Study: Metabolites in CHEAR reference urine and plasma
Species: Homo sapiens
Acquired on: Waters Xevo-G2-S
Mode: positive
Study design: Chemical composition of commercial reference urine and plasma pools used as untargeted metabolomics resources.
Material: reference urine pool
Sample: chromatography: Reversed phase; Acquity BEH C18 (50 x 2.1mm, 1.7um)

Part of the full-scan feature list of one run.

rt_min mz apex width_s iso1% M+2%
7.37 662.203 2.0e4 4 45 -
7.37 448.288 7.7e3 4 - -
7.37 678.208 3.3e3 4 - -
7.39 139.988 7.3e3 78 - -
7.40 520.265 7.2e3 4 - -
7.40 476.200 4.7e3 4 - -
7.40 474.004 3.8e3 7 - -
7.40 452.128 2.9e3 4 - -
7.40 520.238 2.5e3 4 - -
7.40 274.052 2.2e3 9 - -
7.40 184.989 2.0e3 7 - -
7.42 456.625 1.3e4 3 - -
7.42 474.028 5.1e3 9 - -
7.42 679.192 2.6e3 5 - -
7.42 476.219 2.6e3 4 - -
7.42 194.117 2.2e3 64 - -
7.42 521.261 1.8e3 5 - -
7.44 240.033 2.3e4 4 - -
7.44 912.250 4.4e3 4 - -
7.44 476.016 3.7e3 10 23 -
7.44 457.618 2.4e3 4 - -
7.46 364.343 4.4e3 9 26 -
7.46 360.175 1.5e3 10 - -
7.48 408.364 3.9e3 7 - -
7.48 364.335 3.2e3 7 - -
7.48 385.290 2.2e3 6 - -
7.49 429.320 2.4e3 7 22 -
7.51 239.062 2.9e3 18 - -
7.51 251.077 2.2e3 10 - -
7.53 356.074 8.6e4 5 - -
7.53 305.991 1.2e4 4 - -
7.53 378.355 5.9e3 19 - -
7.53 188.053 3.8e3 5 - -
7.53 358.086 2.9e3 5 - -
7.53 408.227 1.9e3 5 - -
7.54 358.068 8.2e3 4 - -
7.54 102.041 1.8e3 10 - -
7.54 439.116 1.8e3 4 - -
7.56 437.116 7.9e3 7 - -
7.58 438.136 6.7e3 7 40 12
7.58 487.952 3.7e3 3 - -
7.58 112.019 3.1e3 61 - -
7.58 141.984 2.9e3 69 - -
7.58 222.022 2.2e3 36 - -
7.59 509.998 4.4e3 6 - -
7.59 422.381 2.2e3 22 - -
7.63 252.215 2.9e3 39 - -
7.63 399.305 1.5e3 21 - -
7.65 450.315 5.5e3 6 - -
7.65 355.278 3.1e3 18 - -
7.65 274.048 2.7e3 12 - -
7.65 379.361 1.9e3 6 - -
7.65 311.251 1.7e3 12 - -
7.66 659.149 4.3e3 4 - -
7.66 338.337 1.9e3 9 - -
7.68 340.391 3.8e4 3 28 -
7.70 184.986 2.7e3 14 - -
7.70 178.118 2.1e3 8 - -
7.70 171.148 1.6e3 16 - -
7.71 385.024 5.6e3 4 - -
7.71 491.233 2.9e3 4 - -
7.71 274.052 2.5e3 11 - -
7.71 661.158 1.6e3 4 - -
7.71 174.090 1.6e3 22 - -
7.71 355.285 1.6e3 6 - -
7.75 401.372 2.2e3 9 - -
7.75 582.102 1.8e3 8 - -
7.77 537.042 7.7e4 8 24 73
7.77 438.111 1.7e4 8 34 40
7.77 541.037 1.6e4 8 17 7
7.77 576.997 3.0e3 10 - -
7.77 252.219 2.8e3 13 - -
7.79 450.317 4.2e3 5 - -
7.79 437.102 3.1e3 17 - -
7.79 337.230 1.9e3 7 - -
7.80 178.123 3.6e3 55 - -
7.80 301.072 2.3e3 28 - -
7.82 118.087 6.1e3 54 - -
7.82 131.534 2.9e3 41 - -
7.82 388.211 1.8e3 25 - -
7.82 157.081 1.8e3 20 - -
7.84 719.417 2.7e3 4 - -
7.84 611.618 2.6e3 5 - -
7.84 358.196 1.7e3 27 - -
7.85 239.064 3.4e3 22 - -
7.85 194.117 2.4e3 20 - -
7.85 448.359 1.9e3 6 - -
7.85 588.550 1.9e3 8 - -
7.87 280.095 6.7e3 31 13 -
7.87 523.020 5.5e3 4 - -
7.87 525.022 4.3e3 7 - -
7.87 337.103 3.5e3 38 - -
7.87 223.015 2.0e3 22 - -
7.87 365.138 1.9e3 18 - -
7.89 610.623 8.0e3 8 - -
7.89 360.183 1.6e3 10 - -
7.89 265.961 1.6e3 14 - -
7.90 368.422 2.9e5 4 28 -
7.90 112.016 1.6e3 9 - -
7.92 105.955 3.1e3 20 - -
7.92 116.050 2.6e3 27 - -
7.92 490.330 1.7e3 7 - -
7.92 149.082 1.6e3 27 - -
7.94 144.067 3.3e3 15 - -
7.94 222.021 3.1e3 17 - -
7.95 587.570 2.2e3 10 - -
7.95 365.130 2.0e3 7 - -
7.95 524.436 1.9e3 4 - -
7.95 107.061 1.8e3 37 - -
7.97 431.379 3.0e4 4 - -
7.97 408.304 8.5e3 3 - -
7.97 480.424 3.6e3 4 - -
7.97 133.064 3.0e3 46 - -
7.97 501.376 2.1e3 6 - -
7.99 160.087 5.8e4 32 11 -
7.99 144.983 3.4e4 24 4 44
7.99 279.092 3.3e4 44 - -
7.99 221.020 2.1e4 59 - -
7.99 610.617 1.5e4 9 35 11
7.99 565.560 1.5e4 9 - -
7.99 143.061 1.5e4 32 - -
7.99 103.956 7.0e3 22 - -
7.99 226.951 4.9e3 24 - -
7.99 436.395 3.6e3 6 - -
7.99 392.369 3.4e3 7 - -
7.99 178.119 2.9e3 12 - -
7.99 587.511 2.8e3 5 - -
7.99 457.342 2.1e3 7 - -
7.99 104.108 2.1e3 14 - -
7.99 263.033 1.9e3 6 - -
7.99 611.595 1.8e3 10 - -
7.99 566.540 1.8e3 4 - -
8.01 537.041 6.6e3 4 18 -
8.01 584.205 2.8e3 3 - -
